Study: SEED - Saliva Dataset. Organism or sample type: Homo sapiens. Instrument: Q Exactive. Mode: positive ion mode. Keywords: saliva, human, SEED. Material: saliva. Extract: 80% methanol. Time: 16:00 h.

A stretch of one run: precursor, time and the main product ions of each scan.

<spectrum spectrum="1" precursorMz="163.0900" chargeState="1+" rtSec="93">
<moz>80.945 84.960 93.070 93.905 94.028 107.049 116.966 136.077 139.982 140.030 140.972 140.983 145.064 163.087</moz>
<h>7 8 3 4 3 3 28 5 60 7 6 4 5 100</h>
</spectrum>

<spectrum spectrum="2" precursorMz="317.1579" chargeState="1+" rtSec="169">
<moz>84.081 86.097 102.092 130.086 317.156</moz>
<h>5 6 4 4 100</h>
</spectrum>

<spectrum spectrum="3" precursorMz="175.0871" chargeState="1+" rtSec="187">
<moz>59.050 68.923 73.065 78.038 87.044 88.022 92.900 132.081 133.927 135.079 175.087</moz>
<h>5 3 4 4 5 7 5 6 5 4 100</h>
</spectrum>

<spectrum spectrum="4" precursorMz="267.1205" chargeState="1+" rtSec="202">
<moz>51.948 65.017 72.081 81.071 110.072 138.946 237.944 258.103 267.121</moz>
<h>2 3 12 2 5 3 3 4 100</h>
</spectrum>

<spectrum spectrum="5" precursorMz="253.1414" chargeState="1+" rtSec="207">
<moz>74.905 207.032 212.037 230.048 253.141</moz>
<h>6 7 9 32 100</h>
</spectrum>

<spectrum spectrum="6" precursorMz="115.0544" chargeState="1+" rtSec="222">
<moz>55.935 56.965 70.066 71.030 72.938 73.938 74.931 74.938 88.076 90.948 91.948 92.949 115.054</moz>
<h>4 42 24 4 100 40 13 48 5 29 13 7 81</h>
</spectrum>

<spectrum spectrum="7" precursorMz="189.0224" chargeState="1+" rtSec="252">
<moz>56.965 105.070 119.086 180.010</moz>
<h>100 7 9 15</h>
</spectrum>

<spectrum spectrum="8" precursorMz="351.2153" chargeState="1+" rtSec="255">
<moz>59.069 90.977 100.139 101.060 233.156 262.161 265.220 267.101 270.274 334.906 351.214</moz>
<h>8 19 7 14 10 10 10 10 9 9 100</h>
</spectrum>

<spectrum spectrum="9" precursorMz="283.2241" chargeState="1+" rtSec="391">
<moz>57.071 64.889 73.065 81.070 89.060 223.971 274.832 283.225</moz>
<h>6 7 7 10 12 8 8 100</h>
</spectrum>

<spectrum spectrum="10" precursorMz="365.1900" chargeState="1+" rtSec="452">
<moz>72.938 279.104 281.120 283.136 299.132 301.146 302.150 319.157 324.163</moz>
<h>6 14 23 6 23 100 6 74 4</h>
</spectrum>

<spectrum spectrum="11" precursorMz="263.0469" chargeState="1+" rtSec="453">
<moz>95.086 127.065 165.070 183.081 263.047</moz>
<h>5 4 9 24 100</h>
</spectrum>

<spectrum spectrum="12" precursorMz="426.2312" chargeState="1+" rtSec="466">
<moz>55.941 62.973 71.086 146.974 164.986 217.245 254.907 309.151 311.165 313.682 327.164 329.177 347.189 385.205</moz>
<h>6 5 6 39 7 6 6 11 25 7 9 100 41 10</h>
</spectrum>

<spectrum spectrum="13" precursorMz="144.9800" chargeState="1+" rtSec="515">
<moz>62.930 103.956 121.966 144.982</moz>
<h>17 12 100 6</h>
</spectrum>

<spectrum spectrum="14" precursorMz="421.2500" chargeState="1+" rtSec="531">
<moz>333.156 335.167 337.183 339.199 355.194 357.209 358.210 375.218</moz>
<h>4 22 24 19 19 100 5 33</h>
</spectrum>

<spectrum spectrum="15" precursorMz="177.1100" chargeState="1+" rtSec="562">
<moz>88.022 89.060 134.072 135.092 135.926 136.087 137.072 137.095 150.103 153.936</moz>
<h>60 84 56 99 55 100 51 49 53 85</h>
</spectrum>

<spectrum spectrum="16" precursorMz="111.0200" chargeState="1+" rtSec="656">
<moz>88.004 89.002 97.010 98.007</moz>
<h>100 21 41 12</h>
</spectrum>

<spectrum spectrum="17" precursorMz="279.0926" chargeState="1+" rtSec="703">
<moz>58.992 72.005 81.027 202.057 204.044 219.057 279.093</moz>
<h>3 4 4 5 8 23 100</h>
</spectrum>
